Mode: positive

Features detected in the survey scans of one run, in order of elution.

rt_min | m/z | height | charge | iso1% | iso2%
2.38 | 577.260 | 8.4e3 | 1 | 31 | -
2.38 | 221.169 | 8.3e3 | - | - | -
2.38 | 475.506 | 2.1e4 | - | - | -
2.38 | 475.256 | 2.0e4 | 2 | 60 | -
2.38 | 633.330 | 1.5e4 | 3 | 98 | -
2.38 | 658.838 | 6.9e3 | 2 | 76 | -
2.38 | 484.741 | 6.8e3 | - | - | -
2.38 | 494.019 | 5.2e3 | - | - | -
2.38 | 476.005 | 4.7e3 | - | - | -
2.38 | 379.631 | 4.7e3 | - | - | -
2.38 | 493.766 | 4.4e3 | - | - | -
2.39 | 281.113 | 1.1e4 | - | - | -
2.39 | 231.907 | 4.6e3 | - | - | -
2.39 | 435.482 | 4.5e3 | - | - | -
2.39 | 682.041 | 4.4e3 | 3 | 127 | -
2.39 | 435.730 | 4.1e3 | - | - | -
2.39 | 532.531 | 3.9e3 | 2 | 65 | -
2.39 | 509.608 | 6.5e3 | 3 | 83 | -
2.39 | 534.289 | 5.1e3 | 3 | 89 | -
2.39 | 532.776 | 4.1e3 | - | - | -
2.40 | 456.233 | 1.8e4 | 2 | 48 | -
2.40 | 873.511 | 1.5e4 | 1 | 36 | 10
2.40 | 437.478 | 5.0e3 | - | - | -
2.40 | 459.243 | 1.8e4 | 2 | 47 | -
2.40 | 304.493 | 1.7e4 | 3 | 42 | -
2.40 | 448.751 | 1.2e4 | - | - | -
2.40 | 276.177 | 9.3e3 | - | - | -
2.40 | 692.041 | 7.6e3 | 3 | 108 | -
2.40 | 467.226 | 7.2e3 | 2 | 44 | -
2.40 | 590.647 | 5.0e3 | 3 | 94 | -
2.40 | 443.487 | 4.6e3 | - | - | -
2.40 | 449.246 | 3.8e3 | - | - | -
2.41 | 300.159 | 1.2e4 | - | - | -
2.41 | 298.040 | 5.2e3 | - | - | -
2.41 | 472.923 | 4.0e3 | 3 | 77 | -
2.41 | 590.302 | 7.0e3 | 1 | 28 | -
2.41 | 488.726 | 6.2e3 | 2 | 59 | -
2.41 | 590.054 | 5.2e3 | - | - | -
2.42 | 261.143 | 1.8e4 | - | - | -
2.42 | 561.284 | 6.5e3 | 2 | 57 | -
2.42 | 442.558 | 2.3e4 | 3 | 67 | -
2.42 | 378.629 | 1.0e4 | 2 | 39 | -
2.42 | 339.162 | 7.6e3 | - | - | -
2.42 | 329.695 | 7.4e3 | - | - | -
2.42 | 572.284 | 4.4e3 | 3 | 69 | -
2.42 | 390.189 | 4.4e3 | - | - | -
2.43 | 547.621 | 1.4e4 | 1 | 17 | -
2.43 | 718.308 | 1.2e4 | 1 | 35 | -
2.43 | 362.190 | 6.9e3 | - | - | -
2.43 | 293.699 | 4.8e3 | - | - | -
2.43 | 487.510 | 4.7e3 | - | - | -
2.43 | 487.252 | 4.0e3 | 2 | 76 | -
2.43 | 476.256 | 4.7e3 | - | - | -
2.43 | 326.168 | 3.9e3 | - | - | -
2.44 | 283.175 | 2.9e4 | - | - | -
2.44 | 533.865 | 7.2e3 | - | - | -
2.44 | 534.066 | 5.8e3 | - | - | -
2.44 | 533.665 | 5.4e3 | - | - | -
2.44 | 666.828 | 4.8e3 | 2 | 97 | -
2.44 | 300.198 | 4.7e3 | - | - | -
2.44 | 527.785 | 4.6e3 | - | - | -
2.44 | 534.262 | 4.3e3 | - | - | -
2.44 | 160.076 | 3.9e3 | - | - | -
2.44 | 686.314 | 1.4e4 | 1 | 46 | 17
2.44 | 362.636 | 9.4e3 | 2 | 33 | -
2.44 | 586.290 | 4.3e3 | 2 | 67 | -
2.45 | 155.154 | 1.4e4 | 1 | 11 | -
2.45 | 504.933 | 7.9e3 | 3 | 76 | -
2.45 | 429.238 | 4.4e3 | - | - | -
2.45 | 218.977 | 4.2e3 | - | - | -
2.45 | 316.211 | 1.4e4 | - | - | -
2.45 | 361.678 | 1.2e4 | 2 | 38 | -
2.45 | 504.938 | 7.7e3 | 3 | 78 | -
2.45 | 466.270 | 5.3e3 | - | - | -
2.45 | 403.893 | 4.4e3 | - | - | -
2.45 | 218.974 | 4.2e3 | - | - | -
2.45 | 359.230 | 3.8e3 | - | - | -
2.46 | 622.315 | 5.8e3 | 2 | 69 | -
2.46 | 118.122 | 5.8e3 | - | - | -
2.46 | 434.874 | 8.6e3 | 3 | 61 | -
2.46 | 257.979 | 6.3e3 | - | - | -
2.46 | 651.802 | 5.2e3 | 1 | 36 | -
2.46 | 447.520 | 4.2e3 | - | - | -
2.47 | 547.950 | 1.5e4 | 3 | 89 | -
2.47 | 461.246 | 6.8e3 | 3 | 77 | -
2.48 | 458.583 | 1.9e4 | 3 | 70 | -
2.48 | 470.723 | 8.1e3 | - | - | -
2.48 | 491.757 | 8.1e3 | - | - | -
2.48 | 506.519 | 7.2e3 | - | - | -
2.48 | 506.266 | 6.8e3 | 2 | 72 | -
2.48 | 469.774 | 6.1e3 | 2 | 68 | -
2.48 | 437.727 | 4.4e3 | 2 | 62 | -
2.48 | 309.176 | 4.2e3 | - | - | -
2.49 | 301.119 | 1.2e4 | 1 | 13 | -
2.49 | 279.092 | 8.0e3 | - | - | -
2.49 | 384.772 | 1.1e4 | 2 | 48 | -
2.49 | 477.560 | 9.3e3 | 3 | 68 | -
2.49 | 424.898 | 8.9e3 | 3 | 80 | -
2.49 | 478.222 | 4.5e3 | - | - | -
2.50 | 520.241 | 1.6e4 | 3 | 84 | -
2.50 | 760.881 | 1.1e4 | 2 | 89 | -
2.50 | 174.021 | 1.1e4 | - | - | -
2.50 | 505.263 | 7.5e3 | 3 | 77 | -
2.50 | 779.854 | 5.6e3 | 2 | 80 | -
2.50 | 522.289 | 4.7e3 | 2 | 73 | -
2.50 | 771.869 | 3.9e3 | 2 | 98 | -
2.50 | 520.906 | 6.1e3 | 3 | 50 | -
2.50 | 382.159 | 3.8e3 | - | - | -
2.51 | 438.914 | 9.4e3 | 3 | 76 | -
2.51 | 222.150 | 5.6e3 | - | - | -
2.51 | 269.126 | 1.5e4 | - | - | -
2.51 | 344.181 | 6.5e3 | - | - | -
2.51 | 188.070 | 5.5e3 | - | - | -
2.52 | 316.055 | 2.8e4 | - | - | -
2.52 | 198.940 | 1.6e4 | - | - | -
2.52 | 188.920 | 1.3e4 | - | - | -
2.52 | 273.955 | 1.2e4 | - | - | -
2.52 | 151.034 | 1.1e4 | - | - | -
2.52 | 231.907 | 1.1e4 | - | - | -
2.52 | 280.096 | 8.5e3 | - | - | -
2.52 | 120.080 | 8.0e3 | - | - | -
2.52 | 229.144 | 3.9e3 | - | - | -
2.52 | 585.373 | 1.2e4 | 1 | 28 | -
2.52 | 176.554 | 4.7e3 | - | - | -
2.52 | 380.224 | 4.5e3 | 2 | 51 | -
2.52 | 293.189 | 4.2e3 | - | - | -
2.53 | 429.204 | 1.3e4 | - | - | -
2.53 | 617.324 | 4.2e3 | - | - | -
2.53 | 765.371 | 3.4e4 | 2 | 82 | -
2.53 | 523.234 | 3.1e4 | 3 | 75 | -
2.53 | 523.899 | 1.1e4 | - | - | -
2.53 | 535.882 | 8.3e3 | 3 | 73 | -
2.53 | 517.910 | 7.8e3 | 3 | 104 | -
2.53 | 402.161 | 6.6e3 | - | - | -
2.53 | 402.415 | 5.2e3 | - | - | -
2.53 | 784.843 | 4.7e3 | 2 | 66 | -
2.53 | 488.282 | 4.5e3 | - | - | -
2.53 | 524.237 | 4.1e3 | - | - | -
2.53 | 383.191 | 4.0e3 | - | - | -
2.53 | 393.428 | 4.0e3 | - | - | -
2.53 | 490.544 | 3.9e3 | 3 | 64 | -
2.53 | 530.552 | 3.8e3 | 3 | 71 | -
2.53 | 388.683 | 3.8e3 | - | - | -
2.54 | 396.875 | 2.8e4 | 3 | 67 | -
2.54 | 392.676 | 2.5e4 | 2 | 40 | -
2.54 | 295.129 | 4.9e3 | - | - | -
2.54 | 409.524 | 4.5e3 | - | - | -
2.54 | 560.257 | 7.9e3 | 3 | 89 | -
2.54 | 594.805 | 7.9e3 | 2 | 62 | -
2.54 | 588.528 | 7.5e3 | 2 | 96 | -
2.54 | 437.756 | 6.8e3 | 2 | 49 | -
2.54 | 820.900 | 6.8e3 | 2 | 78 | -
2.54 | 453.980 | 4.7e3 | - | - | -
2.54 | 453.731 | 4.3e3 | - | - | -
2.54 | 589.274 | 4.1e3 | - | - | -
2.55 | 130.158 | 2.0e4 | 1 | 10 | -
2.55 | 588.776 | 9.2e3 | 2 | 53 | -
2.55 | 220.063 | 5.6e3 | - | - | -
2.55 | 416.217 | 5.1e3 | 3 | 53 | -
2.56 | 344.227 | 2.7e4 | 1 | 13 | -
2.56 | 365.156 | 7.2e3 | - | - | -
2.56 | 464.849 | 7.1e3 | - | - | -
2.56 | 580.802 | 4.7e3 | 2 | 59 | -
2.57 | 653.326 | 3.1e4 | 1 | 34 | 9
2.57 | 346.140 | 1.3e4 | 2 | 32 | -
2.57 | 231.098 | 7.3e3 | - | - | -
2.57 | 464.646 | 6.1e3 | - | - | -
2.57 | 347.217 | 4.9e3 | - | - | -
2.57 | 424.900 | 4.7e3 | 3 | 74 | -
2.57 | 580.553 | 4.0e3 | - | - | -
2.57 | 519.249 | 3.9e3 | - | - | -
2.57 | 464.242 | 7.8e3 | - | - | -
2.57 | 465.253 | 4.3e3 | - | - | -
2.58 | 526.292 | 2.3e4 | 2 | 33 | -
2.58 | 547.758 | 7.6e3 | 2 | 59 | -
2.58 | 491.752 | 5.6e3 | 2 | 51 | -
2.58 | 118.121 | 5.6e3 | - | - | -
2.58 | 236.073 | 4.4e3 | - | - | -
2.58 | 526.046 | 2.3e4 | 2 | 70 | -
2.58 | 358.197 | 2.0e4 | - | - | -
2.58 | 472.290 | 1.6e4 | 2 | 54 | -
2.58 | 255.945 | 1.2e4 | - | - | -
2.58 | 372.219 | 9.9e3 | 2 | 44 | -
2.58 | 421.243 | 6.2e3 | - | - | -
2.58 | 421.036 | 5.5e3 | - | - | -
2.58 | 381.227 | 4.0e3 | - | - | -
2.58 | 701.724 | 4.0e3 | - | - | -
2.58 | 535.785 | 4.0e3 | - | - | -
2.58 | 421.438 | 3.8e3 | - | - | -
2.59 | 701.056 | 6.0e3 | - | - | -
2.59 | 246.170 | 2.2e4 | - | - | -
2.59 | 459.989 | 4.6e3 | - | - | -
2.59 | 392.234 | 4.2e3 | - | - | -
2.60 | 583.279 | 6.6e3 | 2 | 60 | -
2.60 | 460.238 | 4.6e3 | - | - | -
2.60 | 218.974 | 4.3e3 | - | - | -
2.60 | 770.737 | 1.7e4 | - | - | -
2.60 | 660.776 | 1.7e4 | - | - | -
2.60 | 621.449 | 1.7e4 | - | - | -
2.60 | 660.629 | 1.4e4 | - | - | -
